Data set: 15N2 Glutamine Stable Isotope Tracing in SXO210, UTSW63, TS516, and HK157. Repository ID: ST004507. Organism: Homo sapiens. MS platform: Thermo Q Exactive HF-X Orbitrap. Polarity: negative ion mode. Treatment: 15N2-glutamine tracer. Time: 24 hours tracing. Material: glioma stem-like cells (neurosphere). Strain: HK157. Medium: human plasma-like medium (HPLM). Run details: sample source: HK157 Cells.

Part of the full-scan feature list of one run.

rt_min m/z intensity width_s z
10.08 110.940 6.2e4 20 -
10.09 133.014 7.8e5 5 -
10.11 195.008 1.1e5 8 -
10.11 162.960 3.7e4 22 -
10.11 172.953 3.5e4 12 -
10.13 181.000 2.1e5 27 -
10.13 168.949 1.3e5 15 -
10.13 263.013 4.2e4 26 -
10.15 133.014 6.2e5 9 -
10.15 174.955 1.3e5 22 -
10.15 378.880 4.0e4 20 -
10.17 204.913 7.1e4 68 -
10.17 288.909 6.8e4 19 -
10.17 233.924 5.9e4 21 -
10.17 588.076 5.0e4 11 -
10.17 402.011 3.6e4 11 -
10.19 116.929 2.9e5 14 -
10.19 440.884 3.9e4 26 -
10.19 211.931 3.7e4 18 -
10.21 302.948 8.4e4 25 -
10.21 362.907 5.5e4 11 -
10.21 356.898 5.2e4 86 -
10.21 125.001 3.7e4 207 -
10.23 168.982 8.0e5 8 -
10.23 262.955 1.9e5 70 -
10.23 220.945 1.8e5 69 -
10.23 328.985 6.7e4 15 -
10.23 384.894 4.4e4 22 -
10.23 384.957 4.1e4 11 -
10.25 133.014 5.5e5 16 -
10.25 385.110 8.0e4 30 -
10.25 313.931 5.0e4 18 -
10.25 119.059 4.8e4 55 -
10.25 368.920 4.0e4 19 -
10.27 156.991 7.0e5 22 -
10.27 154.947 5.7e5 18 -
10.27 232.925 3.8e5 21 -
10.27 232.979 1.9e5 22 -
10.27 286.912 1.5e5 18 -
10.27 235.954 1.3e5 21 -
10.27 184.985 3.9e4 16 -
10.27 234.922 3.9e4 45 -
10.29 286.917 6.9e4 22 -
10.29 155.947 5.3e4 23 -
10.31 185.011 7.4e5 127 -
10.31 116.929 3.5e5 7 -
10.31 156.944 3.6e4 28 -
10.33 149.009 8.9e4 54 -
10.35 102.056 4.0e4 13 -
10.37 325.066 7.4e5 8 1
10.37 341.039 2.9e5 8 1
10.37 347.048 2.0e5 9 -
10.37 204.989 9.9e4 16 -
10.37 158.010 8.8e4 12 -
10.37 445.025 8.1e4 7 -
10.37 340.931 7.4e4 5 -
10.37 176.994 6.5e4 22 -
10.37 378.996 5.3e4 8 -
10.37 184.986 5.2e4 7 -
10.37 460.999 3.9e4 7 -
10.39 363.022 1.8e5 9 -
10.39 132.995 8.5e4 8 -
10.39 224.839 7.2e4 26 -
10.39 429.051 5.8e4 7 -
10.39 329.925 3.6e4 48 -
10.41 210.972 2.9e5 9 -
10.41 96.009 2.7e5 8 -
10.41 146.046 1.7e5 8 -
10.41 403.009 1.1e5 7 -
10.41 226.036 1.0e5 7 -
10.41 137.996 8.1e4 240 -
10.41 482.971 7.6e4 6 -
10.41 209.976 7.6e4 10 -
10.41 384.986 7.1e4 53 -
10.41 119.037 6.3e4 18 -
10.41 241.083 5.5e4 7 -
10.41 367.105 5.0e4 20 -
10.41 269.943 3.5e4 8 -
10.43 261.073 4.1e5 12 1
10.43 247.057 3.1e5 9 -
10.43 287.953 2.3e5 10 -
10.43 423.033 1.8e5 7 -
10.43 366.927 1.8e5 12 -
10.43 270.939 1.2e5 9 -
10.43 198.954 1.2e5 32 -
10.43 445.015 1.2e5 7 -
10.43 460.989 1.0e5 6 -
10.43 289.949 9.9e4 9 -
10.43 290.947 6.4e4 10 -
10.43 604.071 6.2e4 9 -
10.43 155.046 4.6e4 9 -
10.43 113.036 4.4e4 12 -
10.43 149.994 3.8e4 137 -
10.43 110.025 3.7e4 14 -
10.43 187.098 3.5e4 32 -
10.43 520.927 3.5e4 6 -
10.45 354.062 2.4e5 8 -
10.45 312.894 1.3e5 9 -
10.45 143.108 7.3e4 206 -
10.45 224.841 6.6e4 33 -
10.45 208.937 5.9e4 6 -
10.45 374.825 5.8e4 7 -
10.45 330.863 4.0e4 9 -
10.45 348.917 3.8e4 12 -
10.45 126.020 3.8e4 12 -
10.45 157.051 3.5e4 46 -
10.45 120.035 3.5e4 20 -
10.47 118.942 6.3e5 9 -
10.47 232.883 4.6e5 7 -
10.47 200.945 4.4e5 9 -
10.47 276.847 2.9e5 8 -
10.47 389.051 2.7e5 5 -
10.47 216.919 2.3e5 11 -
10.47 260.873 2.3e5 7 -
10.47 134.916 2.1e5 8 -
10.47 238.892 2.0e5 7 -
10.47 218.944 1.8e5 7 -
10.47 98.964 1.8e5 7 -
10.47 97.959 1.5e5 7 -
10.47 168.948 1.4e5 20 -
10.47 253.915 1.4e5 5 -
10.47 359.041 1.3e5 5 -
10.47 254.911 1.3e5 5 -
10.47 79.957 1.2e5 6 -
10.47 327.016 1.2e5 5 -
10.47 374.815 1.1e5 6 -
10.47 336.860 1.1e5 5 -
10.47 330.892 1.1e5 5 -
10.47 218.905 9.2e4 6 -
10.47 384.831 8.4e4 21 -
10.47 352.834 8.2e4 5 -
10.47 430.864 7.8e4 9 -
10.47 175.937 7.3e4 5 -
10.47 196.885 6.7e4 5 -
10.47 396.797 6.2e4 6 -
10.47 154.919 5.8e4 9 -
10.47 240.938 4.8e4 11 -
10.47 217.948 4.7e4 5 -
10.47 294.994 4.4e4 6 -
10.47 197.958 4.4e4 39 -
10.47 256.912 4.0e4 9 -
10.47 236.988 3.8e4 12 -
10.47 446.838 3.7e4 8 -
10.47 314.890 3.5e4 9 -
10.49 270.926 4.0e5 6 -
10.49 200.986 1.9e5 9 -
10.49 254.865 1.5e5 7 -
10.49 292.821 1.5e5 7 -
10.49 178.963 1.4e5 9 -
10.49 358.851 1.0e5 7 -
10.49 282.948 9.8e4 11 -
10.49 348.903 8.4e4 6 -
10.49 314.896 7.7e4 12 -
10.49 210.008 7.2e4 8 -
10.49 316.045 7.1e4 12 -
10.49 358.841 7.0e4 5 -
10.49 434.753 6.5e4 6 -
10.49 418.779 6.1e4 6 -
10.49 372.971 5.6e4 5 -
10.49 342.877 4.5e4 7 -
10.50 343.995 4.7e5 12 1
10.50 191.020 3.4e5 19 -
10.50 298.922 1.1e5 12 -
10.50 187.026 9.1e4 22 -
10.50 254.991 7.4e4 9 -
10.52 138.971 3.4e5 7 -
10.52 289.068 1.5e5 5 -
10.52 271.057 5.9e4 6 -
10.54 94.993 7.8e4 40 -
10.54 141.020 3.6e4 19 -
10.56 440.884 4.1e4 135 -
10.58 384.834 6.5e4 12 -
10.58 456.858 4.3e4 65 -
10.60 116.929 5.8e5 13 -
10.60 96.960 5.4e5 7 -
10.60 173.957 2.2e5 97 1
10.60 169.031 1.4e5 25 -
10.60 160.015 1.1e5 32 -
10.60 385.114 7.8e4 29 -
10.60 362.907 4.7e4 14 -
10.60 155.038 3.7e4 26 -
10.62 302.948 1.0e5 135 -
10.62 328.985 7.3e4 138 -
10.62 242.052 5.5e4 28 -
10.64 384.960 8.8e4 12 -
10.64 230.045 4.8e4 33 -
10.64 426.962 3.9e4 131 -
10.66 156.991 6.5e5 8 -
10.66 340.924 1.0e5 124 -
10.66 220.887 1.0e5 138 -
10.66 74.033 4.2e4 81 -
10.66 538.861 4.1e4 65 -
10.66 418.902 3.5e4 93 -
10.68 232.925 4.1e5 90 -
10.68 233.924 7.4e4 63 -
10.68 310.902 5.0e4 114 -
10.68 164.012 4.7e4 11 -
10.70 220.945 1.9e5 178 -
10.70 356.898 4.7e4 80 -
10.70 169.098 3.7e4 32 -
10.72 154.947 6.3e5 97 -
10.72 217.030 2.9e5 90 -
10.72 292.892 7.9e4 45 -
10.72 118.969 7.6e4 97 -
10.72 292.946 4.2e4 88 -
10.72 442.018 4.2e4 16 -
10.72 119.037 4.1e4 12 -
10.72 298.932 3.6e4 25 -
10.74 232.979 2.3e5 101 -
10.74 204.913 7.5e4 93 -
10.74 224.841 4.8e4 7 -
10.76 179.014 5.3e5 42 -
10.76 168.948 1.3e5 12 -
10.76 288.909 7.9e4 40 -
10.76 116.960 6.4e4 91 -
10.78 238.911 3.7e4 42 -
10.80 156.991 7.0e5 8 -
10.80 99.007 4.4e5 5 -
10.80 210.932 3.0e5 48 -
10.80 119.059 5.4e4 93 -
10.80 504.932 3.6e4 18 -
10.82 174.955 1.5e5 98 -
10.82 384.960 1.0e5 8 -
10.82 526.914 3.5e4 18 -
10.84 96.970 5.1e5 226 -
10.84 504.944 3.1e5 13 1
10.84 402.995 2.8e5 13 1
10.84 520.918 1.5e5 14 -
10.84 526.926 1.5e5 11 -
10.84 251.962 1.3e5 12 -
10.84 564.953 1.3e5 14 -
10.84 542.900 1.2e5 13 -
10.86 168.949 1.4e5 26 -
10.86 290.968 5.5e4 8 -
10.86 240.977 4.2e4 12 -
10.86 602.909 3.9e4 15 -
10.86 580.856 3.9e4 11 -
10.88 302.891 7.5e4 96 -
10.88 586.935 4.9e4 13 -
10.90 208.935 7.9e5 43 -
10.90 286.912 1.5e5 59 -
10.90 281.972 1.2e5 18 -
10.90 178.973 6.7e4 60 -
10.90 155.947 5.6e4 77 -
10.90 564.882 5.4e4 13 -
10.90 339.928 3.9e4 121 -
10.92 96.977 4.3e4 46 -
10.92 101.042 3.6e4 69 -
10.94 209.934 8.8e4 39 -
10.95 235.954 1.2e5 77 -
10.95 180.952 4.1e4 83 -
10.95 328.059 3.8e4 48 -
10.97 156.991 7.0e5 13 -
10.97 294.994 1.3e5 13 -
10.97 134.047 8.7e4 176 -
10.97 503.960 5.7e4 16 -
10.97 402.011 5.5e4 20 -
10.99 154.966 3.1e5 9 -
10.99 481.978 2.7e5 14 -
10.99 281.480 7.5e4 12 -
10.99 141.013 5.1e4 75 -
10.99 372.971 4.6e4 7 -
10.99 295.005 4.1e4 14 -
10.99 213.002 3.7e4 11 -
10.99 119.037 3.5e4 12 -
11.01 270.102 1.5e5 400 -
11.03 111.009 4.9e5 11 -
11.03 190.972 7.4e4 6 -
11.03 191.070 6.3e4 16 -
11.03 386.034 5.5e4 11 -
11.03 189.041 4.7e4 9 -
11.03 293.997 3.6e4 13 -
11.03 87.047 3.6e4 22 -
11.05 173.009 2.1e5 8 -
11.05 129.019 1.5e5 12 -
11.05 85.030 1.0e5 15 -
11.05 196.904 4.2e4 14 -
11.05 157.006 3.9e4 43 -
11.07 179.014 6.1e5 20 -
11.07 139.999 4.8e4 16 -
11.09 168.985 9.4e4 42 -
11.09 101.080 3.8e4 55 -
11.13 204.971 1.3e5 139 -
11.13 142.996 6.2e4 267 -
11.17 195.906 4.1e5 11 -
11.17 94.993 1.5e5 41 -
11.17 338.989 1.1e5 12 -
11.17 422.088 9.3e4 11 -
11.17 384.986 7.9e4 59 -
11.19 160.893 2.6e5 11 -
11.19 168.994 8.2e4 45 -
11.19 320.850 7.1e4 11 -
11.19 317.849 7.1e4 12 -
11.19 304.079 5.5e4 9 -
11.19 235.872 4.6e4 9 -
11.19 175.025 4.1e4 7 -
11.19 286.068 3.5e4 8 -
11.21 242.873 6.0e5 8 -
11.21 236.871 5.7e5 9 -
11.21 162.893 3.6e5 11 -
11.21 159.894 2.3e5 8 -
11.21 156.895 1.9e5 11 -
11.21 318.848 1.7e5 11 -
11.21 161.894 1.5e5 11 -
11.21 315.849 1.3e5 9 -
11.21 384.960 8.6e4 14 -
11.21 314.848 6.6e4 12 -
11.21 241.871 6.3e4 13 -
11.21 143.991 5.6e4 32 -
11.21 141.020 4.0e4 28 -
11.21 141.049 4.0e4 31 -
11.23 316.848 1.5e5 9 -
11.23 164.895 1.3e5 11 -
11.23 158.893 1.1e5 11 -
11.23 312.850 1.1e5 11 -
11.23 80.012 3.5e4 18 -
11.23 114.936 3.5e4 80 -
11.25 119.011 4.8e4 41 -
11.27 224.838 6.2e4 11 -
11.29 196.904 6.6e4 6 -
11.29 313.931 6.5e4 66 -
11.29 360.933 6.0e4 73 -
11.31 280.958 4.5e4 93 -
11.31 305.023 4.0e4 33 -
11.33 156.991 6.9e5 19 -
11.33 262.955 2.2e5 139 -
11.33 100.986 1.3e5 330 -
11.33 344.959 1.0e5 103 -
11.35 72.009 3.6e4 7 -
11.37 179.014 7.8e5 18 -
11.37 246.981 1.9e5 242 -
11.37 278.929 7.0e4 114 -
11.37 384.960 7.0e4 6 -
11.37 194.910 5.7e4 20 -
11.37 156.944 4.2e4 58 -
11.37 298.932 3.6e4 67 -
11.39 94.993 1.5e5 11 -
11.39 385.110 8.0e4 45 -
11.40 236.919 9.4e4 193 -
11.40 116.983 6.7e4 32 -
11.40 282.958 3.5e4 90 -
11.42 368.920 5.1e4 38 -
11.42 301.484 3.9e4 15 -
11.44 384.894 6.1e4 12 -
11.44 172.916 3.5e4 125 -
11.46 188.971 1.7e5 13 -
11.46 236.106 4.0e4 74 -
11.48 161.960 2.6e5 13 -
11.48 105.019 4.4e4 68 -
11.50 521.984 2.8e5 19 -
11.50 543.966 7.0e4 16 -
11.50 216.135 3.9e4 15 -
11.50 321.038 3.8e4 15 -
11.52 156.991 7.0e5 5 -
11.52 271.473 6.0e4 14 -
11.52 178.973 5.9e4 11 -
11.52 559.940 3.7e4 16 -
11.54 442.018 5.9e4 16 -
11.56 543.954 4.1e4 16 -
11.58 286.974 7.9e4 110 -
11.58 522.988 3.7e4 15 -
11.58 360.990 3.5e4 112 -
11.60 156.991 7.3e5 9 -
11.60 289.010 9.1e4 13 -
11.60 99.009 5.1e4 18 -
11.60 178.934 3.5e4 50 -
11.62 116.905 8.2e4 23 -
11.62 318.922 7.5e4 73 -
11.64 601.010 1.1e5 9 -
11.64 638.966 6.0e4 12 -
11.66 579.028 4.6e5 12 1
11.66 402.995 6.6e4 15 -
11.66 622.992 5.5e4 12 -
11.66 616.984 4.3e4 12 -
11.68 194.857 6.3e4 19 -
11.68 384.958 4.9e4 9 -
11.68 660.948 3.5e4 11 -
11.70 158.970 8.9e4 243 -
11.70 194.900 5.5e4 26 -
11.70 89.015 5.0e4 13 -
11.72 230.032 6.8e4 18 -
11.72 159.031 4.6e4 32 -
11.74 116.025 1.6e5 16 -
11.74 203.021 1.6e5 56 -
11.74 338.989 9.4e4 13 -
11.74 400.925 3.9e4 69 -
11.76 169.031 1.3e5 6 -
11.76 385.112 7.9e4 63 -
11.76 92.928 7.2e4 9 -
11.76 145.062 5.5e4 7 -
11.76 198.016 5.3e4 7 -
11.76 174.041 4.7e4 7 -
11.76 237.092 4.1e4 25 -
11.76 94.925 3.9e4 7 -
11.78 146.046 7.3e4 7 -
11.78 224.839 6.4e4 29 -
11.78 98.967 6.0e4 57 -
11.78 178.973 5.5e4 11 -
11.80 116.972 2.1e5 137 -
11.80 213.086 8.3e4 19 -
